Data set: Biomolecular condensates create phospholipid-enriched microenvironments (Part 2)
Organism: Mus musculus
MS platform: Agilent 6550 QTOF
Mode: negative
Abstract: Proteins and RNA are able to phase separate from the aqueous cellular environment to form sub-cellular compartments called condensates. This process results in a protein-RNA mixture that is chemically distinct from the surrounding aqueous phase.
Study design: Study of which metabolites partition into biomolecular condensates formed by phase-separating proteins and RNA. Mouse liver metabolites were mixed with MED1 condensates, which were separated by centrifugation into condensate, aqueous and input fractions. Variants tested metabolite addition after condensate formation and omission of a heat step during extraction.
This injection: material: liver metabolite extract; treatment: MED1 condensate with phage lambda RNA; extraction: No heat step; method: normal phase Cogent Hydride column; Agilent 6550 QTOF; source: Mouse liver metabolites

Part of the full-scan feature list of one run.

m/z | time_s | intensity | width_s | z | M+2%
602.346 | 638 | 7.4e4 | 8 | - | -
262.069 | 638 | 6.0e4 | 12 | - | -
172.958 | 638 | 5.6e4 | 12 | - | -
406.721 | 639 | 1.7e5 | 8 | 2 | -
582.378 | 639 | 1.6e5 | 8 | 1 | -
112.986 | 639 | 9.4e4 | 14 | - | -
814.446 | 640 | 6.5e4 | 8 | - | -
405.713 | 641 | 6.3e4 | 7 | - | -
580.362 | 641 | 5.3e4 | 6 | - | -
554.346 | 648 | 6.1e4 | 8 | - | -
392.705 | 649 | 9.3e4 | 10 | 2 | -
786.416 | 649 | 8.4e4 | 8 | 1 | -
1078.506 | 650 | 1.2e5 | 8 | 1 | -
329.031 | 650 | 7.4e4 | 14 | - | -
291.087 | 656 | 2.5e7 | 103 | - | -
273.074 | 660 | 2.1e5 | 55 | - | -
123.044 | 662 | 6.4e4 | 16 | - | -
292.088 | 662 | 8.3e6 | 76 | 1 | 2
145.039 | 662 | 3.0e5 | 13 | - | -
247.094 | 662 | 2.9e5 | 76 | 1 | -
913.212 | 665 | 3.1e5 | 6 | 1 | -
621.122 | 665 | 2.4e5 | 8 | 1 | -
164.012 | 665 | 7.1e4 | 11 | - | -
329.031 | 666 | 1.3e5 | 16 | - | -
855.206 | 666 | 7.5e4 | 6 | - | -
215.068 | 669 | 4.0e5 | 8 | 1 | -
233.079 | 669 | 3.9e5 | 7 | 1 | -
333.040 | 670 | 8.7e4 | 27 | - | -
463.098 | 671 | 5.8e5 | 8 | 1 | -
171.007 | 671 | 1.5e5 | 8 | - | -
581.124 | 671 | 5.5e4 | 10 | - | -
487.043 | 672 | 1.5e5 | 8 | - | -
459.066 | 673 | 5.7e4 | 7 | - | -
638.147 | 676 | 4.4e5 | 10 | 1 | -
346.056 | 676 | 2.9e5 | 9 | 1 | -
391.009 | 683 | 1.9e5 | 29 | - | -
369.061 | 683 | 1.1e5 | 25 | - | -
389.053 | 683 | 5.3e4 | 28 | - | -
291.152 | 684 | 1.7e6 | 18 | - | -
351.050 | 684 | 1.6e5 | 26 | 1 | -
315.042 | 684 | 8.3e4 | 28 | - | -
551.113 | 685 | 1.4e5 | 10 | - | -
259.023 | 686 | 6.9e4 | 12 | - | -
115.921 | 688 | 6.9e4 | 29 | - | -
611.145 | 692 | 4.2e5 | 10 | 1 | 13
305.070 | 692 | 1.7e5 | 10 | 2 | -
248.974 | 696 | 3.7e5 | 267 | - | -
521.103 | 696 | 6.1e4 | 6 | - | -
232.925 | 697 | 6.6e4 | 30 | - | -
426.022 | 698 | 1.0e5 | 9 | - | -
156.998 | 699 | 7.1e4 | 58 | - | -
214.049 | 699 | 6.6e4 | 9 | - | -
248.938 | 699 | 5.8e4 | 9 | - | -
234.921 | 700 | 9.1e4 | 26 | - | -
61.988 | 700 | 5.8e4 | 15 | - | -
98.972 | 701 | 4.0e5 | 39 | - | -
605.156 | 701 | 2.3e5 | 14 | 1 | -
313.065 | 701 | 1.6e5 | 9 | - | -
96.976 | 701 | 9.3e4 | 52 | - | -
238.893 | 701 | 7.6e4 | 7 | - | -
191.020 | 701 | 5.8e4 | 27 | - | -
178.946 | 702 | 2.0e5 | 31 | - | -
100.968 | 702 | 1.8e5 | 25 | - | -
174.954 | 702 | 1.4e5 | 30 | - | -
180.941 | 703 | 5.8e5 | 30 | - | -
176.950 | 703 | 1.7e5 | 27 | - | -
236.917 | 703 | 6.2e4 | 18 | - | -
181.941 | 703 | 6.0e4 | 28 | - | -
190.966 | 703 | 5.7e4 | 25 | - | -
182.938 | 703 | 5.4e4 | 30 | - | -
188.973 | 703 | 4.9e4 | 34 | - | -
264.906 | 706 | 9.5e4 | 11 | - | -
262.910 | 708 | 1.3e5 | 17 | - | -
382.843 | 708 | 7.0e4 | 14 | 1 | 69
242.904 | 709 | 9.2e4 | 24 | - | -
318.859 | 709 | 5.7e4 | 6 | - | -
322.877 | 710 | 1.0e5 | 19 | - | -
320.881 | 711 | 2.0e5 | 19 | - | -
123.969 | 711 | 1.1e5 | 42 | - | -
122.970 | 713 | 2.3e6 | 41 | - | -
318.885 | 713 | 9.2e4 | 21 | 1 | -
240.908 | 715 | 1.8e5 | 29 | - | -
284.915 | 719 | 1.0e5 | 34 | - | -
286.911 | 719 | 5.2e4 | 30 | - | -
238.912 | 720 | 9.3e4 | 41 | - | -
124.967 | 720 | 7.2e4 | 44 | - | -
204.943 | 750 | 7.5e4 | 70 | - | -
175.073 | 753 | 2.1e5 | 9 | - | -
157.062 | 753 | 7.4e4 | 9 | - | -
203.946 | 758 | 5.7e4 | 84 | - | -
216.962 | 761 | 9.2e4 | 96 | - | -
391.009 | 762 | 1.3e5 | 138 | 1 | -
202.946 | 765 | 3.7e5 | 95 | - | -
201.950 | 765 | 6.8e4 | 101 | - | -
369.061 | 787 | 1.7e5 | 253 | - | -
351.051 | 796 | 2.2e5 | 254 | - | -
333.040 | 796 | 6.3e4 | 258 | - | -
473.035 | 847 | 8.5e4 | 289 | - | -
289.277 | 860 | 6.3e4 | 5 | - | -
262.069 | 875 | 7.9e4 | 529 | - | -
289.288 | 877 | 6.3e4 | 6 | - | -
289.285 | 883 | 6.4e4 | 16 | - | -
289.279 | 887 | 6.4e4 | 8 | - | -
289.285 | 908 | 6.3e4 | 7 | - | -
293.089 | 943 | 7.3e5 | 615 | - | -
273.073 | 955 | 1.1e5 | 622 | - | -
491.045 | 955 | 5.2e4 | 323 | - | -
289.288 | 962 | 6.4e4 | 11 | - | -
292.088 | 978 | 4.3e6 | 607 | - | -
291.153 | 978 | 1.5e6 | 575 | - | -
289.286 | 978 | 6.6e4 | 11 | - | -
294.092 | 981 | 7.1e4 | 609 | - | -
389.052 | 1003 | 5.5e4 | 328 | - | -
247.094 | 1016 | 1.4e5 | 611 | - | -
315.042 | 1020 | 4.3e5 | 702 | - | -
289.289 | 1020 | 6.3e4 | 6 | - | -
316.045 | 1025 | 5.2e4 | 684 | - | -
343.996 | 1065 | 9.4e6 | 45 | 1 | 2
342.000 | 1066 | 5.2e5 | 46 | 1 | -
636.086 | 1066 | 1.5e5 | 46 | 1 | -
289.281 | 1116 | 5.9e4 | 17 | - | -
335.048 | 1121 | 8.4e4 | 158 | - | -
94.981 | 1139 | 1.5e5 | 566 | - | -
313.066 | 1143 | 1.5e5 | 120 | - | -
108.997 | 1145 | 1.2e5 | 557 | - | -
141.017 | 1149 | 4.4e5 | 73 | - | -
145.039 | 1165 | 2.3e5 | 546 | - | -
289.280 | 1225 | 5.6e4 | 17 | - | -
289.286 | 1252 | 5.0e4 | 9 | - | -
543.851 | 1368 | 5.4e4 | 137 | - | -
292.892 | 1369 | 1.6e5 | 202 | - | -
544.848 | 1371 | 8.4e4 | 129 | - | -
286.954 | 1372 | 6.3e4 | 202 | - | -
362.896 | 1373 | 6.4e4 | 151 | - | -
380.907 | 1374 | 6.1e5 | 163 | 1 | 19
336.899 | 1374 | 5.4e5 | 184 | 1 | 17
272.938 | 1374 | 2.5e5 | 194 | - | -
440.874 | 1374 | 2.2e5 | 144 | 1 | -
335.903 | 1374 | 1.4e5 | 172 | - | -
393.925 | 1374 | 1.3e5 | 148 | - | -
276.932 | 1374 | 8.4e4 | 178 | - | -
484.881 | 1375 | 3.9e5 | 145 | - | -
364.930 | 1375 | 1.4e5 | 169 | 1 | -
486.878 | 1375 | 9.4e4 | 140 | 1 | 17
350.915 | 1376 | 6.1e5 | 177 | 1 | 17
155.002 | 1376 | 3.2e5 | 668 | - | -
394.922 | 1376 | 2.9e5 | 152 | 1 | -
259.921 | 1376 | 7.2e4 | 186 | - | -
271.941 | 1376 | 5.8e4 | 200 | - | -
232.925 | 1377 | 4.3e5 | 153 | - | -
172.958 | 1377 | 4.0e5 | 346 | - | -
258.922 | 1377 | 3.4e5 | 192 | - | -
483.883 | 1377 | 2.6e5 | 142 | - | -
246.941 | 1377 | 2.2e5 | 146 | - | -
588.854 | 1377 | 1.7e5 | 129 | 1 | 29
587.857 | 1377 | 1.3e5 | 135 | - | -
439.877 | 1377 | 1.1e5 | 144 | - | -
498.896 | 1377 | 1.0e5 | 135 | 1 | 32
292.946 | 1377 | 8.6e4 | 141 | 1 | -
233.925 | 1377 | 7.8e4 | 131 | - | -
169.018 | 1377 | 7.7e4 | 606 | - | -
692.828 | 1377 | 6.9e4 | 131 | 1 | 38
454.889 | 1377 | 6.7e4 | 149 | 1 | 31
408.937 | 1377 | 6.6e4 | 144 | 1 | 21
562.858 | 1377 | 6.3e4 | 131 | - | -
691.831 | 1377 | 6.2e4 | 135 | - | -
273.937 | 1377 | 5.0e4 | 192 | - | -
396.867 | 1377 | 5.0e4 | 149 | 1 | -
186.974 | 1378 | 2.5e5 | 353 | - | -
485.880 | 1378 | 1.5e5 | 138 | - | -
260.919 | 1378 | 7.3e4 | 173 | - | -
234.923 | 1378 | 6.1e4 | 158 | - | -
379.910 | 1379 | 3.0e5 | 155 | - | -
396.919 | 1379 | 5.6e4 | 140 | - | -
257.925 | 1380 | 9.2e4 | 183 | - | -
349.918 | 1381 | 1.5e5 | 173 | - | -
482.887 | 1382 | 6.3e4 | 138 | - | -
497.899 | 1383 | 7.2e4 | 136 | - | -
154.949 | 1384 | 9.1e4 | 344 | - | -
310.903 | 1385 | 1.0e5 | 192 | - | -
200.990 | 1386 | 5.8e4 | 353 | - | -
290.948 | 1387 | 5.6e4 | 177 | - | -
316.945 | 1428 | 9.4e4 | 182 | - | -
212.971 | 1430 | 5.2e4 | 348 | - | -
301.932 | 1435 | 6.2e4 | 189 | - | -
302.929 | 1436 | 1.2e5 | 186 | 1 | -
307.104 | 1442 | 6.9e4 | 108 | - | -
290.100 | 1443 | 6.4e5 | 117 | - | -
305.100 | 1447 | 3.1e6 | 110 | 1 | -
293.089 | 1495 | 3.3e5 | 111 | 1 | -
292.088 | 1500 | 1.8e6 | 108 | - | -
138.988 | 1500 | 7.6e4 | 499 | - | -
153.004 | 1525 | 7.9e4 | 221 | - | -
61.988 | 1548 | 5.3e4 | 90 | - | -
313.065 | 1570 | 6.4e4 | 49 | 1 | -
141.017 | 1574 | 2.2e5 | 58 | 1 | -
306.046 | 1575 | 9.4e4 | 7 | - | -
260.046 | 1575 | 8.0e4 | 7 | - | -
305.050 | 1575 | 7.2e4 | 8 | - | -
307.042 | 1575 | 5.7e4 | 7 | - | -
